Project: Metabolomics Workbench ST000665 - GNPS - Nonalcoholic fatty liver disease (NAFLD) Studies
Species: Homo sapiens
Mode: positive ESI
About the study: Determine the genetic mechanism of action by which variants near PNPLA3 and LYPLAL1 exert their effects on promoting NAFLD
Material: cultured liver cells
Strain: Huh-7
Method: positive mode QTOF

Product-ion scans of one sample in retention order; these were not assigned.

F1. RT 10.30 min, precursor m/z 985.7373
Peak m/z	INTENSITY
116.9687	426
195.0367	6323
650.5121	182
827.7106	581
886.8649	340
903.7405	3010
925.7335	234
927.7314	646
954.7487	389
985.7413	9999

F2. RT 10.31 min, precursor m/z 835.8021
Peak m/z	INTENSITY
535.4738	4331
536.4774	7167
549.4895	3708
550.4931	6694
561.4894	3366
562.4925	6508
563.5054	5693
564.5076	9999
576.5089	4912
578.5244	3259

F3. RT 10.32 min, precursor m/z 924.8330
Peak m/z	INTENSITY
575.5057	3228
577.5197	3919
578.5247	9999
579.5278	8967
601.5206	2804
625.5188	6306
627.5367	3011
651.5284	2944
653.5515	2895
907.7735	6405

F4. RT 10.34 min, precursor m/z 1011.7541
Peak m/z	INTENSITY
116.9709	638
195.0369	9999
571.4727	493
827.7105	396
853.7238	3059
877.7349	326
929.7458	587
929.7872	252
953.7599	1105
1011.7551	5869

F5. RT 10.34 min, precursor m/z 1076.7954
Peak m/z	INTENSITY
116.9689	454
195.0357	9999
196.0392	1186
1076.7931	7519

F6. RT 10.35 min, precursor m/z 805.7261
Peak m/z	INTENSITY
184.0731	278
211.2021	246
239.2363	171
285.2475	198
523.4725	4492
549.4852	7690
551.5031	3122
577.5186	4272
801.6716	184
805.7264	9999

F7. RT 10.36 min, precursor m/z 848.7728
Peak m/z	INTENSITY
265.2532	793
547.4709	734
549.4838	9999
551.0233	910
575.4990	8944
577.5139	8022
603.5303	6445
831.7422	2043
846.0501	613
848.7640	4099

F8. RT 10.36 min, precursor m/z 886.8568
Peak m/z	INTENSITY
561.4889	1481
563.5034	1510
575.5035	4804
587.5034	9999
589.5189	7858
601.5190	6492
603.5340	2267
613.5186	1170
615.5350	5712
869.7598	3394

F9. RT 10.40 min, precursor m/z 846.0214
Peak m/z	INTENSITY
184.0757	1391
547.4489	2099
547.4751	2333
549.4910	2337
571.4554	1669
573.4803	2268
574.4823	2390
575.5075	2358
577.5208	6913
827.7116	9999

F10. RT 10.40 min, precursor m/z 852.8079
Peak m/z	INTENSITY
550.4893	3900
551.4946	8604
552.4971	9999
553.5015	5902
577.5114	5382
578.5147	8714
579.5226	9191
580.5280	7769
581.5324	4832
606.5443	2012

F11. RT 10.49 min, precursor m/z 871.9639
Peak m/z	INTENSITY
549.4912	2744
561.4813	1455
563.5032	8819
565.5165	2097
575.5067	5751
577.5220	7737
589.5207	9999
591.5352	6701
603.5391	9116
617.5506	1778

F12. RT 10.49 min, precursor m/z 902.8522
Peak m/z	INTENSITY
576.5092	2549
577.5134	2839
601.5209	3742
602.5236	8710
603.5273	9999
604.5391	7167
605.5419	7304
630.5561	2038
631.5594	2641
885.7841	4365

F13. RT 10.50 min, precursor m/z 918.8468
Peak m/z	INTENSITY
88.0771	224
100.1137	603
612.8901	450
613.8925	5761
614.8962	2352
901.8762	237
918.8355	9999

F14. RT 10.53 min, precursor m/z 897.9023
Peak m/z	INTENSITY
339.2886	1561
563.5055	3700
575.5040	3363
577.5178	4146
589.5151	9999
591.5281	4492
601.5260	3645
603.5333	8847
615.5315	6377
617.5532	5224

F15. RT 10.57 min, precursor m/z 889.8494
Peak m/z	INTENSITY
577.5167	1201
578.5234	1839
589.5200	5493
590.5228	9999
592.5380	1735
602.5223	1161
603.5361	2902
604.5388	6217
616.5375	2097
872.7790	1403

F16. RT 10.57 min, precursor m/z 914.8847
Peak m/z	INTENSITY
577.5182	641
589.5184	2508
591.5342	652
601.5198	1126
603.5344	5499
615.5338	9999
617.5495	1346
629.5499	2106
641.5474	724
897.7906	2343

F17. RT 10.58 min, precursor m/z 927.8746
Peak m/z	INTENSITY
289.2535	844
339.2904	1243
340.2935	721
603.5348	6355
604.5381	9999
627.5350	3320
628.5388	6152
630.5526	737
892.7825	687
910.7940	3308

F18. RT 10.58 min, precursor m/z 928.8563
Peak m/z	INTENSITY
339.2894	1030
340.2933	1114
603.5331	3922
604.5383	9999
605.5422	9893
627.5355	1623
628.5381	5346
629.5429	6397
893.7903	790
911.7968	3987

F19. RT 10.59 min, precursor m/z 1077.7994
Peak m/z	INTENSITY
116.9667	410
195.0352	8568
218.0323	280
881.7414	563
882.7521	2678
883.7356	1813
883.7674	5649
883.8045	705
907.7729	929
1077.7998	9999

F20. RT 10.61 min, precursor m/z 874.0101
Peak m/z	INTENSITY
184.0779	2048
551.5022	2183
573.4780	1670
575.4971	2229
576.5041	2651
602.5152	1711
603.5331	1570
604.5477	1714
855.7571	9999
856.8463	1360

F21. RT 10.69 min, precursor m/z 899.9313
Peak m/z	INTENSITY
563.4984	4160
565.5191	9801
576.5137	1655
577.5195	9999
579.5375	2639
591.5309	9954
593.5305	1341
593.5543	2030
600.5972	1423
605.5439	3088

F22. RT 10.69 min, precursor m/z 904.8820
Peak m/z	INTENSITY
577.5154	1011
578.5225	2002
579.5266	1903
603.5333	5414
604.5360	9984
605.5389	9999
607.5557	968
630.5536	1542
631.5574	2008
887.7990	2115

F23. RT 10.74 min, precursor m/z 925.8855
Peak m/z	INTENSITY
589.5212	3759
591.5333	4919
603.5314	8154
617.5465	9999
629.5489	5130
631.5596	4490
634.6497	1687
643.5721	2447
916.8301	1476
925.8836	2063

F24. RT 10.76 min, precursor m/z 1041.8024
Peak m/z	INTENSITY
116.9686	547
195.0363	9999
883.7717	514
959.7991	2459
1041.7991	9032

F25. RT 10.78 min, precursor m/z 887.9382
Peak m/z	INTENSITY
265.2531	864
267.2685	697
551.5053	3299
577.5138	6269
579.5303	4881
591.5362	1514
603.5305	1851
605.5462	9999
607.5619	1013
631.5637	1362

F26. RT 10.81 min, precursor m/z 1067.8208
Peak m/z	INTENSITY
116.9690	383
195.0357	7509
659.6185	728
873.7418	349
878.8095	350
879.8064	560
905.8301	746
909.7796	2015
909.8146	809
1067.8134	9999

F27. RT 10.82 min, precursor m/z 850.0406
Peak m/z	INTENSITY
265.2488	584
549.4852	5216
550.4899	9999
575.5023	2682
576.5060	6648
577.5177	4180
578.5230	7804
603.5272	1086
604.5322	2750
832.7476	538

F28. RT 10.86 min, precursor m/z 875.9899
Peak m/z	INTENSITY
565.5191	1365
575.5040	4500
576.5046	9999
577.5142	1320
578.5237	1494
579.5342	2900
593.5561	2070
602.5068	785
603.5309	2393
604.5400	5981

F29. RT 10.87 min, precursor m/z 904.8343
Peak m/z	INTENSITY
577.5150	4494
579.5322	1559
603.5295	8983
605.5446	9999
607.1599	905
607.5410	933
631.5615	4421
633.5803	1575
887.8033	2137
904.8244	5112

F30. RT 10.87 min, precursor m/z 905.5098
Peak m/z	INTENSITY
577.5182	2357
578.5213	2317
603.5314	7045
604.5356	5576
605.5461	9999
606.5499	7426
631.5642	2023
632.5681	2446
634.5848	538
888.8074	958

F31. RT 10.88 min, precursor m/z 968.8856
Peak m/z	INTENSITY
591.5317	1898
603.5336	2131
617.5454	3296
631.5635	3937
641.5508	2625
643.5653	1741
645.5790	1268
655.5643	2516
669.5800	9999
951.8348	7946

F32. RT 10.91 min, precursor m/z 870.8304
Peak m/z	INTENSITY
567.5275	304
568.5281	356
580.5391	1108
581.5392	3093
582.5436	4253
583.5472	2517
595.5605	212
596.5580	363
597.5676	262
870.8278	9999

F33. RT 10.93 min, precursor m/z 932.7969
Peak m/z	INTENSITY
603.5348	2069
604.5387	5278
605.5436	6173
606.5541	3889
607.5576	3807
630.5539	3428
631.5612	6383
632.5693	9245
633.5723	9999
915.8287	2481

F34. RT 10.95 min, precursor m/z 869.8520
Peak m/z	INTENSITY
566.5179	446
567.5233	725
568.5283	590
579.5330	1214
580.5359	5555
581.5400	9999
582.5429	8291
594.5534	289
595.5559	649
596.5587	609

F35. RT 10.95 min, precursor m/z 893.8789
Peak m/z	INTENSITY
577.5186	2192
578.5223	3830
591.5335	6403
592.5369	9999
593.5493	5608
594.5516	9290
605.5496	4994
606.5526	8833
619.5651	2751
620.5692	5688

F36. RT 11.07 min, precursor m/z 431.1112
Peak m/z	INTENSITY
116.9687	1944
134.9793	393
152.9888	205
195.0365	8139
237.0838	9999
431.1129	721

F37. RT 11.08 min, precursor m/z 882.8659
Peak m/z	INTENSITY
551.5031	382
552.5069	1172
553.5109	1091
579.5353	3069
580.5391	9756
581.5422	9999
607.5660	1515
608.5704	4945
609.5739	6275
880.0018	246

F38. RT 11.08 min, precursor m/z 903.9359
Peak m/z	INTENSITY
577.5212	212
578.5188	384
603.5353	5122
604.5378	9999
630.5513	323
886.7940	465

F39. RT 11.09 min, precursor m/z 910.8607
Peak m/z	INTENSITY
580.5316	457
606.5541	600
607.5557	1544
608.5619	2373
609.5675	2058
610.5772	1197
611.5777	587
636.5942	600
637.5959	466
910.8614	9999

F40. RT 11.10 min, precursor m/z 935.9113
Peak m/z	INTENSITY
605.5440	4432
606.5519	4750
607.5580	3994
608.5619	2908
633.5765	5310
634.5830	8149
635.5902	9999
636.5931	8433
661.6049	2564
662.6112	2485

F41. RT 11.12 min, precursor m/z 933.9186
Peak m/z	INTENSITY
578.5214	3662
603.5331	4548
604.5363	6357
605.5485	4423
606.5512	6308
631.5649	4262
632.5673	6606
633.5796	7597
634.5817	9999
660.5995	4699

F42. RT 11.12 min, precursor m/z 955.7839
Peak m/z	INTENSITY
184.0734	1180
603.5303	2005
604.5381	2101
655.5585	2077
656.5674	2666
656.5886	1149
760.5916	1326
761.5833	8212
920.8080	1084
937.8215	9999

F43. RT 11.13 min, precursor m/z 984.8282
Peak m/z	INTENSITY
601.5182	2864
603.5334	5162
629.5502	3130
631.5649	2137
657.5811	2455
659.5967	4219
685.6108	9999
687.6276	3450
713.6440	2118
967.8688	3697

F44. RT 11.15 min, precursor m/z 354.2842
Peak m/z	INTENSITY
59.0518	1354
87.0451	579
103.0770	5200
119.0720	340
163.1356	679
175.1346	3027
233.9918	616
337.2326	404
337.2567	639
354.2868	9999

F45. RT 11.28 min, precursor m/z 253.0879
Peak m/z	INTENSITY
59.0634	4270
88.9373	218
114.9538	269
116.9689	7792
134.9790	690
152.9907	271
193.0035	313
195.0368	9999
253.0901	966

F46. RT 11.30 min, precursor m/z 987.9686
Peak m/z	INTENSITY
575.5018	1389
576.5056	1841
603.5314	5131
604.5349	6492
632.5671	1310
660.5993	1677
687.6244	7119
688.6269	9999
716.6606	2210
970.8834	2549

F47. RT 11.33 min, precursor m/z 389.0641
Peak m/z	INTENSITY
116.9691	2907
134.9795	413
195.0374	9999
371.0555	1938
389.0677	741

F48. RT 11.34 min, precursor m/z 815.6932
Peak m/z	INTENSITY
125.0007	91
184.0742	2754
185.0782	164
195.0371	58
630.5447	163
755.5944	102
815.6975	9999

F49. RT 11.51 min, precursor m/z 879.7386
Peak m/z	INTENSITY
551.5014	234
577.5192	1771
578.5205	4598
579.5301	3191
580.5331	3852
604.5364	439
605.5458	2288
606.5497	3544
862.7805	234
879.7406	9999

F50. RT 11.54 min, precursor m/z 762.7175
Peak m/z	INTENSITY
184.0737	4761
185.0766	1276
186.0780	591
301.2906	1445
313.2890	588
369.3526	5511
381.3442	580
383.3676	9999
745.6801	1454
762.7148	5147

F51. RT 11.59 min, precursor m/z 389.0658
Peak m/z	INTENSITY
116.9681	3122
134.9785	400
152.9884	203
195.0363	9999
371.0544	1867
389.0656	590

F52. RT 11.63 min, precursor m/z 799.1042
Peak m/z	INTENSITY
217.0190	6181
393.0361	309
411.0481	9999
587.0656	469
605.0735	3930
799.1058	1987

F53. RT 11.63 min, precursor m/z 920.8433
Peak m/z	INTENSITY
367.3337	253
369.3546	991
575.5004	293
619.5723	234
621.5621	5756
623.5782	865
647.5767	1011
649.5953	2312
903.8136	271
920.8420	9999

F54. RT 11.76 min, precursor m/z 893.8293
Peak m/z	INTENSITY
59.0638	251
591.5412	254
592.5392	718
593.5430	476
594.5518	1008
605.5457	372
606.5474	718
808.5825	644
828.6678	252
893.8249	9999

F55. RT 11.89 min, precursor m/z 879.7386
Peak m/z	INTENSITY
552.5021	184
577.5157	1590
578.5190	2998
579.5284	1969
580.5340	3038
605.5474	1244
606.5519	3038
819.6385	139
862.7761	162
879.7407	9999

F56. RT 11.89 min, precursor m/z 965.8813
Peak m/z	INTENSITY
551.5031	2856
552.5057	3523
579.5333	2902
580.5361	4064
663.6265	2640
664.6304	5223
691.6581	4461
692.6609	9999
720.6939	347

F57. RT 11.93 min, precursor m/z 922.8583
Peak m/z	INTENSITY
367.3389	376
369.3540	542
577.5320	168
621.5649	848
623.5756	7397
649.5918	5029
651.5977	171
922.8569	9999

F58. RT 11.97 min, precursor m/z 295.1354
Peak m/z	INTENSITY
116.9684	6078
134.9792	723
152.9892	213
195.0364	9999
196.0395	443
237.0837	9657
295.1381	388

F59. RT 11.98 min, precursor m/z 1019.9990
Peak m/z	INTENSITY
603.5345	886
604.5371	3590
605.5402	5853
606.5448	2776
692.6544	636
717.6696	1228
718.6760	5022
719.6810	9999
720.6843	9262
1002.9372	546

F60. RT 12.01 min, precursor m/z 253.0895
Peak m/z	INTENSITY
59.0629	4604
88.9370	323
114.9529	272
116.9681	7924
134.9787	671
152.9898	300
193.0035	269
195.0364	9999
253.0889	1160

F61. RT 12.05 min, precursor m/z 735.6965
Peak m/z	INTENSITY
175.1516	219
184.0728	7456
185.0758	1389
287.2805	228
349.3466	330
369.3517	3763
447.4177	975
594.5520	478
670.3347	278
735.6996	9999

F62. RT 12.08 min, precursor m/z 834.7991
Peak m/z	INTENSITY
100.1125	4055
535.4696	9844
549.4843	5161
561.4901	4364
563.5052	9999
575.5047	5100
577.5154	1578
589.5130	2799
651.5380	2085
775.5162	1505

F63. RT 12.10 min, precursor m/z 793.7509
Peak m/z	INTENSITY
59.0631	1297
520.4515	328
522.4661	1244
550.4966	652
576.5112	323
652.5300	1115
652.5616	502
734.6060	312
735.5684	1080
793.7443	9999

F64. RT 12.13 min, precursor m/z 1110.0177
Peak m/z	INTENSITY
59.0626	310
195.0352	400
253.0888	220
783.5658	149
809.7345	133
810.7507	144
1009.9134	444
1024.9364	1152
1092.9730	193
1110.0208	9999

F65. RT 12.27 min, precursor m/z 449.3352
Peak m/z	INTENSITY
59.0627	7314
116.9689	996
195.0346	3193
196.0391	1043
254.0925	825
259.0713	832
263.0208	705
361.0345	786
388.9781	816
449.3369	9999

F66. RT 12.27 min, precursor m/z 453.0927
Peak m/z	INTENSITY
217.0179	3078
259.0653	9999
453.0942	2993

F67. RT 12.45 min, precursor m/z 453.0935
Peak m/z	INTENSITY
217.0179	3193
259.0654	9999
453.0948	2744

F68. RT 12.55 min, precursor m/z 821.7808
Peak m/z	INTENSITY
59.0626	2663
521.4580	3438
522.4606	5645
547.4733	2405
548.4735	4460
549.4874	5061
550.4921	9999
575.5002	1586
576.5065	3960
578.5162	1524

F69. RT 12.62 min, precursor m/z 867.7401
Peak m/z	INTENSITY
565.5167	115
579.5311	369
580.5372	753
585.4829	84
594.5519	104
599.4996	142
723.4907	141
782.5682	1316
809.5911	90
867.7380	9999

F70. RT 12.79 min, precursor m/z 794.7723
Peak m/z	INTENSITY
301.2884	1249
369.3522	5448
383.3678	9999
495.4396	923
521.4561	1849
523.4712	1665
549.4869	2102
577.5186	748
653.5466	474
777.7484	761

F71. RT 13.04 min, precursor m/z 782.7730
Peak m/z	INTENSITY
146.9812	505
184.0740	945
369.3513	9999
395.0723	536
509.4598	424
577.5222	1190
589.1133	329
599.5043	3792
723.4952	5727
782.7673	2281

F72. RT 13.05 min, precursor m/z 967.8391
Peak m/z	INTENSITY
59.0627	195
773.6586	155
882.7592	2219
885.7754	323
907.7549	412
909.7693	134
909.8060	202
909.8349	235
923.7762	593
967.8510	9999

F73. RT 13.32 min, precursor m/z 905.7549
Peak m/z	INTENSITY
577.5192	254
578.5230	487
603.5343	900
604.5395	1937
605.5464	2295
606.5525	3792
631.5605	208
632.5687	480
888.8074	186
905.7570	9999

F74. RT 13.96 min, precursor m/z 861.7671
Peak m/z	INTENSITY
59.0625	537
561.4913	243
562.4910	419
564.5037	146
576.5101	424
589.5248	150
590.5226	439
754.5297	181
762.5826	306
861.7703	9999

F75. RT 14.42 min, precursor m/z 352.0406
Peak m/z	INTENSITY
146.8728	2082
148.8891	2588
195.0351	546
232.9832	9999
237.0845	395
250.9953	1838
292.0208	839
293.0042	6991
311.0165	1633
352.0412	1507

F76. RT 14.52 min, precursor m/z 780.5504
Peak m/z	INTENSITY
146.9811	126
184.0733	125
223.0454	81
475.3287	113
575.5092	238
597.4866	1034
721.4781	1396
745.6276	969
763.6371	163
780.5518	9999

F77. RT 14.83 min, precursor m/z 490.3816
Peak m/z	INTENSITY
83.0877	572
100.1127	6742
195.0354	4028
196.0381	2132
237.0837	5878
238.0865	6332
296.1377	1326
432.1197	857
455.3303	765
490.3864	9999

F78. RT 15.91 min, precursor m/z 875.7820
Peak m/z	INTENSITY
575.5043	1240
576.5062	2846
577.5263	194
578.5247	409
602.5220	380
603.5353	608
604.5378	1614
812.5190	103
858.7616	201
875.7882	9999

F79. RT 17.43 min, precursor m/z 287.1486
Peak m/z	INTENSITY
113.0603	4377
116.9680	6303
146.9116	1942
193.0029	2024
227.0179	1866
227.0384	1921
252.2038	2082
270.2163	2634
270.2804	3115
287.1482	9999

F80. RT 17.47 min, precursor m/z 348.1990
Peak m/z	INTENSITY
104.9930	2146
113.0605	9525
183.9897	4523
262.9827	9999
276.8960	6518
287.9767	2237
294.9082	4794
313.2752	4016
331.2838	2329
348.2028	7670

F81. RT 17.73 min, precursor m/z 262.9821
Peak m/z	INTENSITY
82.9987	1344
101.0092	2318
101.9503	1653
104.9929	6484
143.0186	1219
143.0556	2693
162.0070	889
203.0768	1373
203.1120	1814
262.9825	9999

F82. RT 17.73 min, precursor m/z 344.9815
Peak m/z	INTENSITY
104.9927	2907
138.9659	291
180.9790	567
181.0141	1420
199.0275	376
225.0079	518
241.0743	277
262.9820	9999
328.0791	629
344.9854	7563

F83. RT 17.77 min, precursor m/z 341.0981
Peak m/z	INTENSITY
98.9774	319
171.0551	327
228.0945	394
236.9417	334
259.0643	8925
265.0586	407
280.9588	373
296.9628	515
322.9975	312
341.0958	9999

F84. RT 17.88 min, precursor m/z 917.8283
Peak m/z	INTENSITY
59.0632	882
216.1013	195
590.5204	322
736.7482	479
808.5903	126
857.6710	259
873.5390	392
900.5114	398
900.5516	530
917.8289	9999

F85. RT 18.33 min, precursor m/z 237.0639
Peak m/z	INTENSITY
88.9374	663
98.9762	2359
114.9533	496
116.9685	9999
134.9786	855
152.9895	342
158.9964	1172
159.0332	707
177.0128	238
195.0361	9657

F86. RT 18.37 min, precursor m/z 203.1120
Peak m/z	INTENSITY
82.9983	9999
101.0087	9247
111.0030	1654
119.0203	1539
143.0195	1251
143.0553	6694
161.0631	1284
167.0848	1734
185.0916	1269
203.1126	1556

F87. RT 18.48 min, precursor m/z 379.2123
Peak m/z	INTENSITY
154.9323	893
172.9433	944
196.9422	1540
214.9538	9999
232.9650	853
256.9648	2795
256.9984	1290
258.9634	3921
275.0127	949
318.9973	1062

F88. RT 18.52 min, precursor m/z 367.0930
Peak m/z	INTENSITY
59.0627	7109
195.0370	1073
201.0151	545
278.9094	715
279.1027	889
280.0938	1261
307.1905	466
309.0413	9999
340.0866	872
367.0935	7641

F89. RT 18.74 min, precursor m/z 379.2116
Peak m/z	INTENSITY
154.9322	934
172.9435	793
196.9426	922
214.9543	9999
232.9639	835
256.9642	2231
256.9999	1302
258.9632	3950
275.0106	787
319.0013	993

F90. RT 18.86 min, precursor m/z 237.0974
Peak m/z	INTENSITY
88.9376	585
98.9759	2171
114.9525	455
116.9679	9999
134.9787	756
152.9886	258
158.9967	1039
159.0330	831
195.0361	8549
219.0551	219

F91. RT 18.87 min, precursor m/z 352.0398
Peak m/z	INTENSITY
146.8732	1910
148.8897	1992
232.9823	9999
250.9914	1594
251.0023	481
292.0145	941
293.0047	9135
311.0153	804
311.0423	669
335.2803	973
